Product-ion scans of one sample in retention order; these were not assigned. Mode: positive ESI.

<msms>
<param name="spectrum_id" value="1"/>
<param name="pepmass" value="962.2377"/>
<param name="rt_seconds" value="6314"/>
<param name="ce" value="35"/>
<productMz>338.8520 364.6541 713.6498 753.4926 777.4751 818.4808 833.4146 845.3712 850.0818 871.6985 882.4931 887.4354 888.5688 902.4709</productMz>
<ab>53 12 57 32 62 23 100 32 12 17 37 52 28 40</ab>
</msms>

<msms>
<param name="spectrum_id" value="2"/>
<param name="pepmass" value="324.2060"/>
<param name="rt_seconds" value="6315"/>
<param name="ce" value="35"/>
<productMz>212.1539 268.1669 282.9027 305.9514 311.7823 314.9352</productMz>
<ab>3 100 2 2 3 1</ab>
</msms>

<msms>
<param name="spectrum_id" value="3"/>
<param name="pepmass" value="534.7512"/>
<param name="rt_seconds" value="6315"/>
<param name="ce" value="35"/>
<productMz>245.2356 296.9304 376.0890 428.1915 479.2444 488.2673 491.4435 493.7546 499.3031 504.7669 506.8503 509.7923 511.4130 513.0303 515.2195 516.2006 516.8483 526.2068</productMz>
<ab>1 1 3 8 2 3 2 100 2 3 8 1 14 2 2 18 2 7</ab>
</msms>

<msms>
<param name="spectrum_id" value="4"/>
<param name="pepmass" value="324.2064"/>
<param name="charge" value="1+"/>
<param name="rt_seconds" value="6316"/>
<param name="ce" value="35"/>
<productMz>212.0426 268.1735 306.1145</productMz>
<ab>3 100 1</ab>
</msms>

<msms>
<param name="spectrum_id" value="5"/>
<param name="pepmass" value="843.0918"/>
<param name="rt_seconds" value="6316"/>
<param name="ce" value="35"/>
<productMz>310.1005 396.3464 668.8259 677.7209 710.9037 713.3155 722.5707 724.9246 731.1690 752.7529 753.7919 762.5931 768.3830 769.7146 796.1967 797.6921 798.7421 827.2380</productMz>
<ab>16 7 12 25 9 21 19 17 12 78 16 37 100 41 15 13 22 12</ab>
</msms>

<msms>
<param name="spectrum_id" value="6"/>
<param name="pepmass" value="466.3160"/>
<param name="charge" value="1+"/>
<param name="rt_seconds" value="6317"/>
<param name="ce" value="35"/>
<productMz>373.2475 375.8057 376.9414 404.1029 406.9449 407.8252 412.2906 420.0179 421.9521 424.9162 425.8092 430.2860 445.5412 448.1352 450.3923 451.0318 451.7156 457.7016</productMz>
<ab>7 15 3 7 7 5 17 4 3 17 4 72 11 100 4 4 3 3</ab>
</msms>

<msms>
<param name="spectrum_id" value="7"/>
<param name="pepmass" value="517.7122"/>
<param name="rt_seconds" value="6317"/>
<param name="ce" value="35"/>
<productMz>443.6821 458.5626 471.2186 473.7706 475.9445 476.8489 481.7919 487.7361 490.8751 494.2054 495.0458 497.2311 499.3730 500.3288 502.3494 504.0435 505.9323 508.3141</productMz>
<ab>11 11 11 24 43 39 24 13 22 15 11 15 100 30 14 31 14 20</ab>
</msms>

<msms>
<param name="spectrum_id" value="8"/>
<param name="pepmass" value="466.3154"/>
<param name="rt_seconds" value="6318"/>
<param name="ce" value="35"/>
<productMz>375.9857 377.3222 392.4355 403.9692 406.7563 407.9685 412.2128 420.7842 424.8803 430.3817 436.7477 437.7246 445.1999 445.8478 448.2702 450.8131 454.0935 456.5518</productMz>
<ab>10 5 8 11 11 6 11 4 20 82 4 4 16 11 100 4 9 5</ab>
</msms>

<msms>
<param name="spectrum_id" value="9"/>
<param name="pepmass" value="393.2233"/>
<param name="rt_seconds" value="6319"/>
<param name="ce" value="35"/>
<productMz>139.8893 157.0347 245.1857 259.0653 276.2290 287.1569 304.2081 305.2147 322.3460 351.9312 357.3452 364.8447 372.1652 372.8895 375.3580 376.2785 379.0918 381.7516</productMz>
<ab>5 17 10 13 10 16 54 10 36 10 6 6 8 6 20 100 9 7</ab>
</msms>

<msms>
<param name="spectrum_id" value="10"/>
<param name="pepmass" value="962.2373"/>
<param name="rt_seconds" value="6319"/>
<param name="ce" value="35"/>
<productMz>651.9174 762.7308 770.5028 771.6618 813.4566 852.3786 887.3533 895.5701 897.5054 901.3839 904.4017 906.3723 915.5231 917.1510 920.2657 921.2012 934.4694 946.5024</productMz>
<ab>28 10 15 58 27 23 17 82 60 22 14 49 6 11 55 21 71 100</ab>
</msms>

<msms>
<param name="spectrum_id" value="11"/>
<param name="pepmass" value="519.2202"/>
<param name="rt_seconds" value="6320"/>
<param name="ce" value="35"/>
<productMz>345.1743 414.7722 415.8828 418.7524 445.7778 460.7994 462.0158 475.8093 476.8138 477.8066 483.3326 491.1410 491.8687 496.1747 498.0678 501.1996 504.4075 509.9739</productMz>
<ab>2 2 3 3 3 9 2 3 2 22 6 7 2 2 2 100 6 2</ab>
</msms>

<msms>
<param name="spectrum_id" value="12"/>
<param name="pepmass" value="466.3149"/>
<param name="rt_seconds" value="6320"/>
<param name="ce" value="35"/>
<productMz>375.7841 391.8584 395.3493 403.8952 421.0492 422.4983 423.7791 424.9445 430.3024 437.0924 438.8503 445.5270 448.0916 456.9914 458.7759</productMz>
<ab>11 5 6 11 14 30 3 20 56 3 5 17 100 14 28</ab>
</msms>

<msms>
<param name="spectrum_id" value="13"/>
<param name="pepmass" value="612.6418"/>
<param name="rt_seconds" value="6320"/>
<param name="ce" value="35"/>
<productMz>352.1024 522.7773 533.6282 537.6082 538.8498 541.5824 551.2302 566.1473 567.6661 568.3593 571.6362 577.0356 589.1622 591.9017 593.9907 600.1234 603.3073 605.3350</productMz>
<ab>25 51 37 52 70 24 36 58 27 46 56 36 62 76 100 36 62 24</ab>
</msms>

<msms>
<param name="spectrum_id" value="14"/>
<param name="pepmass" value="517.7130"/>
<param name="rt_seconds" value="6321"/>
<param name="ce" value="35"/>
<productMz>413.7233 443.6838 458.4169 471.7274 474.5644 476.6918 481.3430 488.0756 489.3985 490.9095 497.1651 498.1649 499.4147 500.3536 502.6760 504.1770 505.8730 508.2458</productMz>
<ab>23 14 10 13 11 42 41 22 20 15 34 42 100 19 15 14 34 35</ab>
</msms>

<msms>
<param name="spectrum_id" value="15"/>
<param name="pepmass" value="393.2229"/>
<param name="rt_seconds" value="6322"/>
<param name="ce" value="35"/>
<productMz>139.9932 157.0387 225.1691 237.0679 259.3035 276.2915 287.1491 304.2246 305.3157 321.7027 322.3508 347.9550 351.7852 357.3121 372.3794 375.1213 376.3524 382.0562</productMz>
<ab>5 10 4 5 12 8 18 47 8 9 34 4 7 8 9 13 100 4</ab>
</msms>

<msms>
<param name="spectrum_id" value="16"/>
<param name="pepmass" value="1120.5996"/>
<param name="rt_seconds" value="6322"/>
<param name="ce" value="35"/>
<productMz>678.2000 765.9122 782.9233 818.4735 877.9719 990.1221 1018.9624 1030.2539 1056.4656 1074.3918 1075.4071 1097.3162 1114.1572</productMz>
<ab>33 29 44 17 59 47 51 22 12 90 100 59 25</ab>
</msms>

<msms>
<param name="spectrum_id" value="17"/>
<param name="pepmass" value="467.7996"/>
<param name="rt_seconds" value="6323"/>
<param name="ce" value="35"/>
<productMz>363.9649 377.8622 393.8336 408.8633 413.2360 421.1617 422.9255 426.0804 427.0204 431.3399 437.8743 444.1084 446.7086 447.4253 449.2050 450.0153 452.9516 458.8095</productMz>
<ab>6 100 5 54 6 4 17 14 5 16 4 4 8 5 23 14 4 12</ab>
</msms>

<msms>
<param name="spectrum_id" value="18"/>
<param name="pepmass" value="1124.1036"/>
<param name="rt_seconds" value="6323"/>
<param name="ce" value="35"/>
<productMz>442.0110 860.4738 893.2078 947.0808 963.7496 980.0671 991.3660 1023.6954 1042.7385</productMz>
<ab>43 50 78 13 100 63 57 25 18</ab>
</msms>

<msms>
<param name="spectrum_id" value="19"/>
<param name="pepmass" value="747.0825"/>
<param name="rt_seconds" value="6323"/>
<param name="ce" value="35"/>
<productMz>583.8090 625.4119 643.9262 656.5152 657.5256 659.0338 661.9498 665.8760 667.7684 682.8673 702.3884 705.4623 706.5402 724.2820 727.2161 728.6275 733.0242 739.0622</productMz>
<ab>35 25 100 15 15 29 20 22 36 16 50 52 36 47 41 29 62 21</ab>
</msms>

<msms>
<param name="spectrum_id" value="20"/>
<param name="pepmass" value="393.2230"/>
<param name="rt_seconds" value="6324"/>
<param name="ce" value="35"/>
<productMz>156.9955 237.0086 239.9771 259.1904 276.1656 287.1984 304.2010 305.2281 322.2531 348.8543 351.7487 353.0076 357.3551 364.9292 372.7071 375.0989 376.2759 381.1856</productMz>
<ab>10 4 5 13 5 14 47 10 42 5 10 4 13 4 17 15 100 7</ab>
</msms>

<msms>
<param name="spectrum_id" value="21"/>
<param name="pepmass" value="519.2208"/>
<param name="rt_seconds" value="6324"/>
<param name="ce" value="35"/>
<productMz>254.1618 413.9241 415.8488 425.2403 445.8116 460.7117 461.6583 474.8261 475.7003 477.7830 483.4606 490.6007 491.7511 498.2490 499.4056 501.3371 504.2844 510.2166</productMz>
<ab>1 2 2 1 3 6 1 3 3 7 5 3 3 4 1 100 4 3</ab>
</msms>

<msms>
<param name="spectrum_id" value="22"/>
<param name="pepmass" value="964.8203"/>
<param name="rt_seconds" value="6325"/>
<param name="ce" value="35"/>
<productMz>617.8667 831.9127</productMz>
<ab>100 30</ab>
</msms>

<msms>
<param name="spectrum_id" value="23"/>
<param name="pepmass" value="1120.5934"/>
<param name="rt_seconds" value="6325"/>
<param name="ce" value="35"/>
<productMz>499.7300 665.9467 890.2743 920.2007 946.7037 958.8431 1039.9506 1045.2661 1061.9186 1074.5887 1096.6991</productMz>
<ab>55 56 64 36 41 47 100 60 41 50 26</ab>
</msms>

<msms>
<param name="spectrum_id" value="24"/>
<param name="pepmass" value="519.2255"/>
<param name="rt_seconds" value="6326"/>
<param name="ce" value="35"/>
<productMz>399.7763 415.7037 433.7797 445.8235 459.9735 460.8671 461.8143 474.7176 475.8524 477.8428 483.3318 489.4880 491.7536 496.7183 498.2815 498.9140 501.2251 504.4709</productMz>
<ab>1 3 2 2 2 3 1 2 4 5 8 2 3 1 3 3 100 4</ab>
</msms>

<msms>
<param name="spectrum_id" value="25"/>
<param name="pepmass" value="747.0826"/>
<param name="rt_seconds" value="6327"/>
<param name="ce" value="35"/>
<productMz>277.0204 501.4509 519.5801 532.9592 610.7537 666.8904 672.6828 687.8936 691.7473 700.5411 702.2087 703.6523 705.5494 710.5776 711.5031 733.6559 738.6456 741.7276</productMz>
<ab>6 6 9 18 28 7 48 36 12 41 100 53 39 29 46 62 82 26</ab>
</msms>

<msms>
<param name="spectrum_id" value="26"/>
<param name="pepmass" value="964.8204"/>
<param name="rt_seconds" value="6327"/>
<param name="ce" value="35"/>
<productMz>444.2551 445.0154 625.0161 715.7870 739.1573 742.4727 797.8046 850.0834 858.3245 859.1032 867.4279 874.0736 876.5822 884.2578 893.0123 894.6955 919.4511 946.3452</productMz>
<ab>20 15 24 19 63 42 21 33 32 64 27 59 33 51 100 55 51 16</ab>
</msms>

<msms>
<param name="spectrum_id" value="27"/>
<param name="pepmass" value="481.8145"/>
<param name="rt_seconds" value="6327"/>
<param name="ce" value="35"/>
<productMz>347.8793 377.9948 391.9414 407.8694 422.8879 436.0066 436.9724 437.8987 439.2317 440.0747 441.0452 454.8988 457.9787 461.3893 463.3051 464.2770 466.7035 472.7953</productMz>
<ab>4 28 100 14 60 6 15 8 5 16 5 5 4 5 20 7 7 6</ab>
</msms>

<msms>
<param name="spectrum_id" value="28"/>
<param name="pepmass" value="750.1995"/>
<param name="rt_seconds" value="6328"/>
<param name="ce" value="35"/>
<productMz>620.7878 630.6982 641.4875 646.8675 659.7331 660.4597 675.7884 676.6133 689.2983 703.7452 705.5822 706.6861 708.5504 709.6389 722.8288 727.1048 735.4973 750.2084</productMz>
<ab>70 66 72 68 49 69 78 76 55 67 68 46 46 68 94 71 51 100</ab>
</msms>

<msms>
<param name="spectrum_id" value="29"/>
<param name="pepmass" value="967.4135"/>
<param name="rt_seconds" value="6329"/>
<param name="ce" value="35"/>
<productMz>667.5287 773.1973 817.6099 837.4472 858.6708 866.2939 875.2531 877.4602 893.6152 920.9948 924.1310 937.1539</productMz>
<ab>18 30 100 82 89 21 22 83 49 27 48 46</ab>
</msms>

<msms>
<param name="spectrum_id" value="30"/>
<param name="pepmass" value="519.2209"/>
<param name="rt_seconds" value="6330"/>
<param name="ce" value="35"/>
<productMz>415.2727 416.0988 433.6793 445.9371 460.8619 472.7061 474.4810 475.6954 477.8368 480.6935 483.3777 490.9315 491.7182 498.6025 501.3159 504.3285 506.8237 510.0453</productMz>
<ab>2 2 3 2 11 5 3 8 7 2 8 4 2 7 100 8 5 6</ab>
</msms>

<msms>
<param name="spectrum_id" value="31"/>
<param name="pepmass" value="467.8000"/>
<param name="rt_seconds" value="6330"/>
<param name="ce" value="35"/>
<productMz>363.3470 364.0167 377.8477 393.8958 394.9629 407.9546 408.9592 422.8842 423.8729 426.2157 426.9893 431.2914 438.0728 444.2351 449.3689 450.2499 451.9724 458.3153</productMz>
<ab>5 7 100 7 4 4 47 16 3 14 7 15 2 5 18 3 3 7</ab>
</msms>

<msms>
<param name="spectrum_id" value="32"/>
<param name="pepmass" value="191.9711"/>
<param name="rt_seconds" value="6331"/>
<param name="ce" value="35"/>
<productMz>121.9726 173.9284 176.8665</productMz>
<ab>1 100 3</ab>
</msms>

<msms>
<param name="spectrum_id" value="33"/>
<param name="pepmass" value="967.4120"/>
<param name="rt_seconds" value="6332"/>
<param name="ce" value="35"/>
<productMz>281.6246 306.5400 866.4374 878.4576 943.5945</productMz>
<ab>70 47 55 50 100</ab>
</msms>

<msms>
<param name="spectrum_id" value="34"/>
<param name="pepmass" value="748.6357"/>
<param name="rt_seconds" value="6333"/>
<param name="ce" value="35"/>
<productMz>450.6559 532.7598 643.9852 644.7159 659.6257 668.6921 674.4554 688.8109 689.5166 701.7302 703.3226 705.2968 707.1272 708.1328 718.2989 724.9925 730.4803 731.5099</productMz>
<ab>23 43 22 29 100 69 73 35 39 43 34 50 68 43 47 52 49 41</ab>
</msms>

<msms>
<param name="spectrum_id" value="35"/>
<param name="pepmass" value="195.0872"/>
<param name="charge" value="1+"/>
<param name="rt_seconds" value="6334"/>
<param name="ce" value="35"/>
<productMz>109.9045 137.9758 139.0426 152.8724 153.9223 167.0764 176.9297</productMz>
<ab>1 100 1 2 2 1 8</ab>
</msms>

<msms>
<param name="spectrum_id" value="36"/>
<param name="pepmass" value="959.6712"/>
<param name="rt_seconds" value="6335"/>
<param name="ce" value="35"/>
<productMz>673.1945 816.5410 934.2999 938.1504 944.8813</productMz>
<ab>37 100 98 52 70</ab>
</msms>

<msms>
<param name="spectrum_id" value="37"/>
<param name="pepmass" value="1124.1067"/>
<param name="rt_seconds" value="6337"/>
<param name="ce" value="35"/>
<productMz>1046.9385</productMz>
<ab>100</ab>
</msms>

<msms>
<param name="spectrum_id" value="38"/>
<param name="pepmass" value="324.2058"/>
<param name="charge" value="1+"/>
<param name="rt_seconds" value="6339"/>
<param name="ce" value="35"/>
<productMz>184.1889 212.0737 268.2181 314.7798</productMz>
<ab>1 2 100 5</ab>
</msms>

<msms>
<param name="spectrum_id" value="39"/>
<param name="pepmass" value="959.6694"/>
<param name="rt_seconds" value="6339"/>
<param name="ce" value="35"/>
<productMz>693.6575 885.2345 940.6883</productMz>
<ab>100 33 98</ab>
</msms>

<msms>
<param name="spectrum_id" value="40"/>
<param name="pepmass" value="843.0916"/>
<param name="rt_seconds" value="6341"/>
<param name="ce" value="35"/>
<productMz>344.2098 370.8088 540.1669 569.8636 723.6169 752.6374 753.7397 754.6334 755.3421 765.3231 768.4540 782.5163 790.0330 797.5078 799.6812 806.0458 820.2166 834.1080</productMz>
<ab>29 25 20 24 14 39 28 13 19 40 89 58 41 85 13 100 28 15</ab>
</msms>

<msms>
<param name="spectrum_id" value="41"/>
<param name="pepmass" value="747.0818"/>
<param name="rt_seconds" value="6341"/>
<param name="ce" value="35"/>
<productMz>439.8200 576.4883 642.9298 644.6144 656.8763 657.6709 675.7465 678.1136 683.8157 686.7017 701.6408 705.4991 707.5432 714.6018 716.5083 724.7411 728.9485 733.6364</productMz>
<ab>45 31 31 20 87 36 45 93 22 66 35 48 43 48 100 25 59 23</ab>
</msms>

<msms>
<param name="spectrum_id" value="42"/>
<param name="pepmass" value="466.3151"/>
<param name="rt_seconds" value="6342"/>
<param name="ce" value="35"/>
<productMz>269.1769 338.8985 361.9240 373.3805 375.8297 377.0499 377.7957 379.7817 392.4411 405.9374 406.9120 407.8670 420.7863 421.9831 425.7779 430.3864 437.0264 448.1015</productMz>
<ab>5 5 4 9 26 6 4 5 5 7 43 8 14 27 6 73 5 100</ab>
</msms>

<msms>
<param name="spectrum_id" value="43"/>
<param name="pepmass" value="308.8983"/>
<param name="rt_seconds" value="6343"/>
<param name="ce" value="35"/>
<productMz>248.0591 249.0015 250.0348 250.8873 252.0359 253.0080 262.9336 265.0309 266.0233 268.0573 280.9965 287.2651 288.1794 290.8493 292.9659 297.2567 297.9283 299.9385</productMz>
<ab>3 3 4 1 1 2 2 19 1 2 2 3 4 100 2 5 2 7</ab>
</msms>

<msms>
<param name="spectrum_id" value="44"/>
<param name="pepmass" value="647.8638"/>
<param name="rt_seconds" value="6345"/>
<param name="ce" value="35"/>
<productMz>364.0432 453.8372 470.4747 471.2870 487.2969 505.7798 553.2766 559.7347 574.3739 604.5149 606.2571 609.0553 618.2937 620.7104 625.3772 629.4431 630.3735 639.4734</productMz>
<ab>1 100 2 14 3 2 7 4 1 3 4 1 8 2 3 1 2 1</ab>
</msms>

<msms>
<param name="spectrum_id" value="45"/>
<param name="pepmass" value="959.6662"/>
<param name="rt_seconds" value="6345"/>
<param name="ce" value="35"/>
<productMz>753.7161 768.3799 809.3181 813.6596 854.9344 859.5311 865.5543 907.6773 913.5444 917.2697 938.3460 941.3824 947.5872</productMz>
<ab>64 68 30 29 59 21 22 35 27 37 60 18 100</ab>
</msms>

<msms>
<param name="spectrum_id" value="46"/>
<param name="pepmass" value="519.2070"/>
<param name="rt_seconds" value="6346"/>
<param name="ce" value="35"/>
<productMz>412.9101 429.4454 433.7758 445.8749 460.8224 463.9350 474.8302 475.8775 483.3041 491.0250 493.2441 496.1363 498.1197 499.2408 501.3403 503.9969 509.4714 510.1896</productMz>
<ab>2 4 2 3 15 3 5 12 12 3 2 5 4 8 100 8 4 7</ab>
</msms>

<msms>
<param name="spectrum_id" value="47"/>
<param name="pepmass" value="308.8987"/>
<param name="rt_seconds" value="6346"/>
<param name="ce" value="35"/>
<productMz>184.0177 209.2361 250.1240 251.1519 252.0896 262.9731 264.0540 265.0743 268.0708 276.9067 279.8130 280.7450 286.6877 288.1723 290.8416 294.0728 295.2280 298.1605</productMz>
<ab>1 1 7 2 2 3 2 21 2 2 1 1 1 2 100 3 8 1</ab>
</msms>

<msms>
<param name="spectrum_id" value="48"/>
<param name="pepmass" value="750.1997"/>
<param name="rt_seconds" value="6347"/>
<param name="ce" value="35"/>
<productMz>551.1406 556.0482 645.8036 646.8950 660.8094 662.8095 667.7032 670.5698 675.9882 676.6725 679.5727 682.6926 685.6532 703.5488 706.1651 708.6817 722.7779 727.2315</productMz>
<ab>55 37 34 13 47 16 12 30 16 19 43 80 81 27 100 16 35 29</ab>
</msms>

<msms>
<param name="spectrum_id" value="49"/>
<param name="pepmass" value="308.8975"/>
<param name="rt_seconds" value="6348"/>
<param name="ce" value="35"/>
<productMz>211.1044 248.9376 250.1356 251.0522 262.0165 265.0064 265.7992 266.9881 267.9785 273.0006 280.1250 281.2155 286.2389 290.9327 294.2858 299.0732 300.0753 301.1925</productMz>
<ab>2 3 6 2 2 30 1 2 5 3 4 5 3 100 10 2 1 2</ab>
</msms>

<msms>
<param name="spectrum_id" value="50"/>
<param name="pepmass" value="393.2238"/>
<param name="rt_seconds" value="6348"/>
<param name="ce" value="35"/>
<productMz>140.1065 157.1854 245.2689 259.0961 287.2907 304.2055 305.2890 322.3438 334.3502 347.9261 349.7573 351.0237 352.0155 369.2605 375.0368 376.3521 384.0675 384.9135</productMz>
<ab>6 8 9 13 14 50 7 36 16 6 7 13 8 7 19 100 6 10</ab>
</msms>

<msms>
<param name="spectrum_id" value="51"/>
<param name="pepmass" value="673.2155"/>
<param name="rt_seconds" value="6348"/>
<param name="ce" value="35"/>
<productMz>239.0450 506.9551 592.9627 626.9119 629.6271 632.8267 645.8034 650.2915 654.7543 655.8618 658.7843 659.8227</productMz>
<ab>53 45 28 100 79 10 24 70 47 41 61 57</ab>
</msms>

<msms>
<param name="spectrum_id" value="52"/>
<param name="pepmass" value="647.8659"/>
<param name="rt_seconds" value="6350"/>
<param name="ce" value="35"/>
<productMz>438.4182 453.8126 471.3084 544.7958 549.1700 557.8831 574.8013 601.6425 605.7177 606.7660 610.6260 618.5843 619.6896 620.7426 624.3790 627.1894 629.4415 639.2300</productMz>
<ab>3 100 7 3 3 4 2 2 2 5 2 2 4 7 6 5 4 3</ab>
</msms>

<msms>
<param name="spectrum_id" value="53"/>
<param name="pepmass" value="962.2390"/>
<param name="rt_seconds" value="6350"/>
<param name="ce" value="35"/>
<productMz>254.0450 345.7168 737.0148 882.7406 887.2468 916.0893 932.3852 943.5145</productMz>
<ab>15 17 33 89 15 100 26 17</ab>
</msms>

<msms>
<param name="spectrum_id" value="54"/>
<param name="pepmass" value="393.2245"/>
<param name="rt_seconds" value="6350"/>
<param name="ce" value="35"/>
<productMz>156.8538 245.2741 250.8765 259.1437 276.2382 304.2064 305.3637 312.7512 322.3156 348.9550 352.2333 356.9915 370.1532 372.7968 375.1995 376.2388 379.0625 384.1953</productMz>
<ab>12 5 5 8 5 43 6 5 30 4 9 5 5 7 15 100 7 10</ab>
</msms>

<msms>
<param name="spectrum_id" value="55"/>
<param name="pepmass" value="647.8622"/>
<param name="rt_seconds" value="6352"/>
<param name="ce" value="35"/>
<productMz>453.9097 471.1075 559.8400 580.2761 583.7291 584.3527 585.0933 603.8873 604.8027 606.5466 610.2922 615.2798 619.6443 620.7289 624.6308 634.0517 635.7404 636.4365</productMz>
<ab>100 19 3 4 4 3 3 4 4 8 3 3 3 5 10 3 3 3</ab>
</msms>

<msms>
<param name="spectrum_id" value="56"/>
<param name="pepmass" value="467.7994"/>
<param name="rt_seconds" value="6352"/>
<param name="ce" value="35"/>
<productMz>363.7580 377.8943 381.0212 393.9977 408.2850 408.9604 413.0814 422.1758 422.9990 426.0735 426.7761 431.1794 441.1816 446.8727 449.2011 449.8679 452.9417 459.1324</productMz>
<ab>6 100 4 8 11 38 5 12 11 8 3 9 3 4 11 8 9 9</ab>
</msms>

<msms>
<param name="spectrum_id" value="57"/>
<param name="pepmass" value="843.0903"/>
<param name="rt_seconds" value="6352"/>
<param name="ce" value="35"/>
<productMz>504.3184 652.5361 714.7621 728.2266 747.6396 752.2995 752.9011 753.7524 755.3732 768.7012 769.8936 780.6559 798.6920 801.6016 806.1879 812.4978 813.5161 819.5766</productMz>
<ab>6 35 17 10 17 11 9 65 19 9 7 13 30 30 100 25 27 49</ab>
</msms>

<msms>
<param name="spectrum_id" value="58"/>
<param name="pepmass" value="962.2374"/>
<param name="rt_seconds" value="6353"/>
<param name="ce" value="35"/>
<productMz>302.8685 323.0895 775.0345 888.5576 916.9761 937.8032</productMz>
<ab>34 13 84 34 100 11</ab>
</msms>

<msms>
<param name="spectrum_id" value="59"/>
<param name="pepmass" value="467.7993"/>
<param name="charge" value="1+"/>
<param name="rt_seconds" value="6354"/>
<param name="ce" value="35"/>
<productMz>332.6780 363.9136 377.8358 378.9294 393.9394 408.9047 421.8672 422.9686 423.8182 426.1227 431.3359 449.4416 452.2841 452.9696</productMz>
<ab>2 10 100 1 5 47 2 14 2 4 3 2 2 2</ab>
</msms>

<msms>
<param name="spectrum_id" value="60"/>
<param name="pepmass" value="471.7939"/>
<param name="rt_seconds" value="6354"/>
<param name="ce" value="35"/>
<productMz>233.0286 358.2719 385.0782 394.9165 397.8697 404.9947 411.8415 413.0580 426.9576 429.9103 430.9051 441.9551 448.8152 451.2421 453.2265 454.0158 462.2434 463.1238</productMz>
<ab>10 15 10 18 11 15 15 18 36 24 16 9 100 15 22 41 41 14</ab>
</msms>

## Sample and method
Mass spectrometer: LTQ-FT (Thermo Fisher Scientific)
Run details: blank injection
Data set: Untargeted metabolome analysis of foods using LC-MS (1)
